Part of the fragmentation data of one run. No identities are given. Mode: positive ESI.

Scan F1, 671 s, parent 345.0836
strong (>30%): 330.073
medium (5-30%): 331.076

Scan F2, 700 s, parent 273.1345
strong (>30%): 161.096 147.080 217.086 189.091 187.114 173.094 159.080 133.065
medium (5-30%): 175.075 145.067 203.068 175.037 171.078 105.071 162.094 229.162 177.055 185.098

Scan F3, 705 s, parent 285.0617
strong (>30%): 270.052 242.058
medium (5-30%): 153.024 175.112 271.055 185.096 243.067 173.101 241.145 133.062 199.107 160.085
weak (<5%): 71.048 97.059 270.189 271.117 242.167 244.219

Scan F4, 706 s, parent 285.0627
strong (>30%): 270.049 242.057
medium (5-30%): 185.099 175.112 135.073 243.070 153.024 97.063 225.145 171.076 196.078 241.168 71.052 161.088 149.108 267.161

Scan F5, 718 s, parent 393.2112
strong (>30%): 205.087 297.185
medium (5-30%): 161.096 227.137 241.121 191.070 159.079 95.084 315.199 189.087 187.112 215.103 206.091 231.110 187.075 229.121 203.071 357.204

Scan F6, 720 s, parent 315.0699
strong (>30%): 300.065
medium (5-30%): 301.065 168.008

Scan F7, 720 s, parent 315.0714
strong (>30%): 300.063
medium (5-30%): 301.067 168.006

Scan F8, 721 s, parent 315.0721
strong (>30%): 300.063
medium (5-30%): 301.068
weak (<5%): 168.005

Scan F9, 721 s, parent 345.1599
strong (>30%): 327.157
medium (5-30%): 328.165 329.180 205.086 227.135 161.096 91.053 207.078 189.055 229.177 69.065
weak (<5%): 243.095 83.047 199.115 211.114 279.068 233.217

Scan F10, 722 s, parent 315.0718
strong (>30%): 300.063
medium (5-30%): 301.067

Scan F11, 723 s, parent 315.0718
strong (>30%): 300.063
medium (5-30%): 301.066

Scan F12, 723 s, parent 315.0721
strong (>30%): 300.063
medium (5-30%): 301.066
weak (<5%): 168.006

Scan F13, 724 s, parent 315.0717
strong (>30%): 300.063
medium (5-30%): 301.068

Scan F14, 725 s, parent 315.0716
strong (>30%): 300.063
medium (5-30%): 301.067

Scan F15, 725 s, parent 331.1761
strong (>30%): 67.054 107.086 207.101 79.054
medium (5-30%): 189.090 231.097 187.076 241.196 105.069 269.189 95.086 229.141 108.089 159.081 313.185 161.095 271.134 81.070

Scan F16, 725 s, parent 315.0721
strong (>30%): 300.063
medium (5-30%): 301.066

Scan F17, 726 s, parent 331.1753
strong (>30%): 107.086 67.055 207.101
medium (5-30%): 79.054 91.053 232.107 189.093 161.097 205.090 81.068 231.098 95.086 159.076 108.091 245.119 269.190 243.110 217.111

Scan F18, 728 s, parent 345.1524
strong (>30%): 327.158
medium (5-30%): 328.171 253.116 159.077 329.162 187.116 161.092 281.157 330.068 329.079 225.124 119.079 263.146 283.210 296.150
weak (<5%): 271.139

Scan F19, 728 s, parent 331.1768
strong (>30%): 107.085 67.054 207.103 79.054
medium (5-30%): 189.091 231.103 91.056 161.092 125.097 81.071 95.086 108.088 105.074 159.079 187.075 245.115 232.107 217.120

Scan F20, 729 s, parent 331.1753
strong (>30%): 107.085 67.054 207.101 79.054
medium (5-30%): 189.091 231.101 91.054 105.068 95.085 161.095 208.102 125.096 167.068 232.111 81.070 187.076 159.080 65.039

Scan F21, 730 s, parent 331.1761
strong (>30%): 67.054 107.086 207.103 79.055
medium (5-30%): 189.092 91.054 231.102 125.097 95.085 108.088 105.069 161.097 81.071 208.104 232.111 187.074 205.084 190.092

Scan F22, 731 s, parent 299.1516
strong (>30%): 160.089 188.085 192.079
medium (5-30%): 241.122 189.088 145.102 173.096 187.074 145.068 161.097 171.081 199.111 231.107 187.114 159.082 143.083 259.126 217.083

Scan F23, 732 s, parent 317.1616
strong (>30%): 299.164 300.064 188.081 301.066 315.088
medium (5-30%): 259.135 241.125 300.164 215.141 231.102 171.079 255.163 160.093 159.081 145.066 213.131 300.205 205.088

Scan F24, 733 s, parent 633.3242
strong (>30%): 299.164
medium (5-30%): 317.177 300.168 259.129 255.176 318.179

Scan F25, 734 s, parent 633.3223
strong (>30%): 299.164
medium (5-30%): 317.176 300.168 318.177 255.174 259.133

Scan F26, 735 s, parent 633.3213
strong (>30%): 299.165 317.175
medium (5-30%): 300.167 318.181 255.174 259.134

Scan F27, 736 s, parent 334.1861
strong (>30%): 259.133 299.162 213.131 241.123 255.172 215.143
medium (5-30%): 159.079 199.112 203.069 171.082 191.074 317.180 185.095 200.113 300.170 260.132 231.106 281.152

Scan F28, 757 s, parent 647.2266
strong (>30%): 487.094 629.244 611.223 630.241 505.109
medium (5-30%): 611.292 487.237 501.135 488.119 489.115 609.203 215.178 614.213 405.730

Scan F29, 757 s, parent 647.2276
strong (>30%): 629.224 487.105 630.249 505.113
medium (5-30%): 611.250 488.107 593.297 529.137 612.230 631.233 506.110 630.414 506.163 501.181 535.115 499.150 496.964 300.286

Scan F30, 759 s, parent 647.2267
strong (>30%): 629.230 487.102 630.235 488.107 611.250 505.106
medium (5-30%): 505.200 631.259 612.228 314.192 501.121 506.111 613.206 531.759 377.413 327.038 489.089

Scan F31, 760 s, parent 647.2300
strong (>30%): 629.238 487.099 505.108 630.232 488.107
medium (5-30%): 611.228 612.235 506.198 501.156 500.185 506.125 283.240 501.084 631.256 489.106 543.187 519.103 531.784

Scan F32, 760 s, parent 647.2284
strong (>30%): 629.233 487.106 630.245 505.116
medium (5-30%): 611.225 612.225 488.109 507.110 613.234 501.102 517.149 583.248 529.149

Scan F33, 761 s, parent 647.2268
strong (>30%): 629.234 487.098 630.236 505.114 611.222 488.099
medium (5-30%): 629.333 488.170 612.221 631.248 488.232 507.135 645.212 630.400 519.215 612.311

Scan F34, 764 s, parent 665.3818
strong (>30%): 315.196 259.132 205.087
medium (5-30%): 191.071 219.103 316.199 260.132 203.073 206.087 215.140 217.085 297.181
weak (<5%): 611.379 269.194 317.199 245.126

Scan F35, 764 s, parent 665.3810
strong (>30%): 315.196 259.134 205.085 191.070
medium (5-30%): 316.200 219.101 260.133 203.066 215.140 231.099 245.122 297.187 192.074
weak (<5%): 611.372 271.206 206.090 593.355

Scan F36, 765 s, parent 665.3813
strong (>30%): 315.195 259.133 205.086 191.071
medium (5-30%): 219.103 316.202 203.073 260.137 231.102 215.139 245.117 206.088 297.186
weak (<5%): 593.361

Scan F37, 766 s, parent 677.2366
strong (>30%): 659.247 660.246 517.117 535.126 641.231
medium (5-30%): 660.339 518.143 518.109 643.244 329.175 661.243 547.143 565.132 519.130 642.243 536.119 536.210 532.184

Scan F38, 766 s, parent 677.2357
strong (>30%): 659.247 517.113 660.248 535.120
medium (5-30%): 641.243 641.324 518.111 536.116 518.162 642.233 565.135 535.223 531.127 661.270 643.254 547.120 537.128 331.089

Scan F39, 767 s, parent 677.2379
strong (>30%): 659.254 517.111 660.247 535.127
medium (5-30%): 641.231 642.240 518.119 661.251 536.133 547.127 151.038 517.282 531.126
weak (<5%): 565.120 519.123

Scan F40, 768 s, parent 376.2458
strong (>30%): 302.185 292.204 303.178 293.197 209.140

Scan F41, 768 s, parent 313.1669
strong (>30%): 259.134 205.087 191.069 241.122 159.080 203.070 161.096 215.143 147.080 257.120 171.079 239.105 187.077 69.070
medium (5-30%): 217.089 231.102 219.100 245.118

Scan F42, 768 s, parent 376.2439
strong (>30%): 302.185 292.204 294.182 293.202 209.134
medium (5-30%): 303.199 358.250 151.115 359.248 218.142 84.076 302.310

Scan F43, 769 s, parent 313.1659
strong (>30%): 259.133 239.109 257.119 191.071 241.121 159.081 205.087 161.095 171.081 69.070 213.127 231.102 203.072 269.192 147.082 215.144
medium (5-30%): 255.139 217.087

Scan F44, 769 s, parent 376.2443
strong (>30%): 302.187 292.201 293.186 209.130 358.245
medium (5-30%): 303.189 294.190 275.181 125.072 344.236 210.128 303.322 219.122 359.246

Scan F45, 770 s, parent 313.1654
strong (>30%): 239.106 257.119 171.081 259.134 159.082 203.071 191.071 269.189
medium (5-30%): 255.137 69.069 205.088 147.079 241.125 245.120 187.077 109.102 213.131 215.141

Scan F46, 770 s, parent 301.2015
strong (>30%): 161.097 215.144 227.146 175.111 189.090 147.083
medium (5-30%): 173.096 191.109 159.081 185.096 175.077 189.125 209.134 109.103 162.098 201.126 133.069 199.110

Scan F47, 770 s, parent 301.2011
strong (>30%): 161.097 215.144 175.110 227.145 147.078 191.105 173.095
medium (5-30%): 159.079 189.092 216.146 175.077 185.095 209.134 133.066 213.129 161.058 162.101 69.070

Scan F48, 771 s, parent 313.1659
strong (>30%): 239.108 257.116 171.082 213.128 255.141 159.080 69.069 269.190 109.102 191.070
medium (5-30%): 83.084 95.086 241.125 259.132 203.071 205.084 215.069 295.167

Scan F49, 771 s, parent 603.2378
strong (>30%): 461.126 585.242 462.126
medium (5-30%): 586.260 491.138 475.134 283.198 462.188 517.174 565.396 583.359 586.344 584.381 528.326 565.450 586.142 566.424 473.132

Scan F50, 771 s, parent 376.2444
strong (>30%): 302.185 292.202 293.186 209.128
medium (5-30%): 358.250 303.188 275.175 294.195 218.128 210.126
weak (<5%): 276.183

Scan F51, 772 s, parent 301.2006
strong (>30%): 161.097 215.145 227.145 175.111 147.079 159.082
medium (5-30%): 189.094 173.095 283.204 191.106 175.076 162.101 133.066 185.095 201.129 135.080 171.085 187.112

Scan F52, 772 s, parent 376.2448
strong (>30%): 302.185 293.188 292.203 209.128
medium (5-30%): 358.247 303.188 294.186 275.180 210.120 208.143 359.251 218.134

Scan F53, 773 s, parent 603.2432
strong (>30%): 461.120 585.243 462.138 586.246
medium (5-30%): 475.145 283.207 491.133 565.386 583.393 583.345 493.147 545.328 109.100 566.392 284.213 492.135 530.195 583.933

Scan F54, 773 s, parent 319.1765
strong (>30%): 301.178
medium (5-30%): 302.182 191.074 201.127 203.066 189.129
weak (<5%): 173.057 161.098 189.057

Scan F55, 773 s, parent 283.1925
strong (>30%): 227.143 185.097 228.150 241.156 199.115 213.126
medium (5-30%): 239.139 213.159 161.097 198.100 119.093 159.108 187.078 268.203 212.103 201.126 200.150

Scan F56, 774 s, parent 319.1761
strong (>30%): 301.180 302.182
medium (5-30%): 257.191 175.110 231.102 217.086 189.128 189.093 161.097 173.090 191.075
weak (<5%): 229.114 303.189 191.110 201.127 205.092

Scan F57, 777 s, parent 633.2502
strong (>30%): 491.133 615.256
medium (5-30%): 492.143 616.258 505.144 521.134 493.152 617.252 616.373 283.213 315.187 506.164
weak (<5%): 503.137 151.042 521.276 522.144 504.123 331.080

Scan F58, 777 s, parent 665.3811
strong (>30%): 315.197 259.132 205.086
medium (5-30%): 191.069 316.200 219.102 260.131 203.069 297.193 593.371 245.115 215.144
weak (<5%): 192.073 206.088 317.210 231.101 611.366

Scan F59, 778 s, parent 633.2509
strong (>30%): 491.135 615.257
medium (5-30%): 492.139 616.264 521.134 505.144 547.196 491.331
weak (<5%): 615.472 503.130 504.155 617.323 533.239 269.130

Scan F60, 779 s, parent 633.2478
strong (>30%): 491.133 615.261 492.136
medium (5-30%): 616.264 521.160 505.153 493.137
weak (<5%): 522.150 506.151 547.188

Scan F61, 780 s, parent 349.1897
strong (>30%): 205.087
medium (5-30%): 191.077 245.120 161.100 259.132 231.101 219.102 206.098 69.068 241.123 159.085 203.072 271.153 201.089 160.087 187.075 315.176 307.915

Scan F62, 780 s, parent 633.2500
strong (>30%): 491.134 615.262 492.135
medium (5-30%): 616.269 505.149 521.144
weak (<5%): 506.158 331.084 493.161 617.249

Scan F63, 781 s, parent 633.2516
strong (>30%): 491.137 615.264
medium (5-30%): 492.147 616.264 521.151 505.150 503.135 617.249
weak (<5%): 522.149 493.135

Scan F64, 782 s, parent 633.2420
strong (>30%): 491.135 615.261
medium (5-30%): 492.135 616.268 505.134 521.146 493.146 521.196 506.140 547.188
weak (<5%): 522.148

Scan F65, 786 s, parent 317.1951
strong (>30%): 205.086 161.096 191.070 215.144 187.078 147.080 159.081 241.119 259.134
medium (5-30%): 219.101 69.071 216.145 206.089 145.063 203.073 173.062 217.084 162.104

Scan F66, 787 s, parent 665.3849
strong (>30%): 315.195 259.133 205.086 191.071
medium (5-30%): 219.101 316.199 203.070 260.138 245.117 215.144 231.102 313.178 206.090 317.208 593.361 297.187 271.201 192.075

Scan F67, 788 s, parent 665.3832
strong (>30%): 315.196 259.133 205.086 191.070
medium (5-30%): 316.198 219.102 260.136 203.071 297.184 215.142 206.090 245.117 593.359 231.103 611.375
weak (<5%): 192.074

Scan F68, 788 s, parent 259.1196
strong (>30%): 241.123 159.081 173.099 217.084 213.131 203.069
medium (5-30%): 199.075 145.068 242.125 171.084 185.057 131.085 215.144 160.087 199.105 174.101 158.076 198.104

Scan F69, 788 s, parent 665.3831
strong (>30%): 315.195 259.133 205.086 191.070
medium (5-30%): 316.199 219.103 260.137 203.071 297.185 245.118 215.143 206.090 231.102 593.363
weak (<5%): 611.373

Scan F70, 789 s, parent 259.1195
strong (>30%): 241.122 173.096 159.081 213.127
medium (5-30%): 171.079 199.074 242.126 215.143 217.086 203.070 199.110 145.066 185.092 157.064 144.059 214.133 69.070 189.053

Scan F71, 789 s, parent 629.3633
strong (>30%): 259.132 315.199 205.085 593.366
medium (5-30%): 611.378 297.186 191.070 594.375 245.120 612.368 219.105 109.103 260.140 215.145 243.138 316.203 555.306 203.074

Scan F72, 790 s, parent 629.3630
strong (>30%): 259.133 205.086 315.196 593.360 297.186
medium (5-30%): 611.372 594.371 260.136 191.073 316.194 219.103 612.371 109.101 298.191 203.071 245.120 537.292 215.145

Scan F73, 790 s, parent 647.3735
strong (>30%): 315.195 259.133 205.085
medium (5-30%): 297.185 191.070 316.201 611.370 593.361 219.101 260.137 203.069 612.378 594.360 245.116 629.380 206.089 215.142 231.102

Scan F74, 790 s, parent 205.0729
strong (>30%): 187.075 107.049 105.070 146.072 133.065 161.095 131.086 91.057 128.062 144.059
medium (5-30%): 159.082 145.063 132.058 133.099 141.069 131.049 115.053 117.070

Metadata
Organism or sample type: Eremophila phillipsii
Acquired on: micrOTOF-Q II
Study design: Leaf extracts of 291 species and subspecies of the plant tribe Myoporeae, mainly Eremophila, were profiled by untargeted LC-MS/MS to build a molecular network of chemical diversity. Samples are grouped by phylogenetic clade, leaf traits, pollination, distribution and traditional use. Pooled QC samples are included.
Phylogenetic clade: h14
Material: leaf extract
Setting: eremean
Data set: Plant tribe Myoporeae: 291 species and subspecies
Accession: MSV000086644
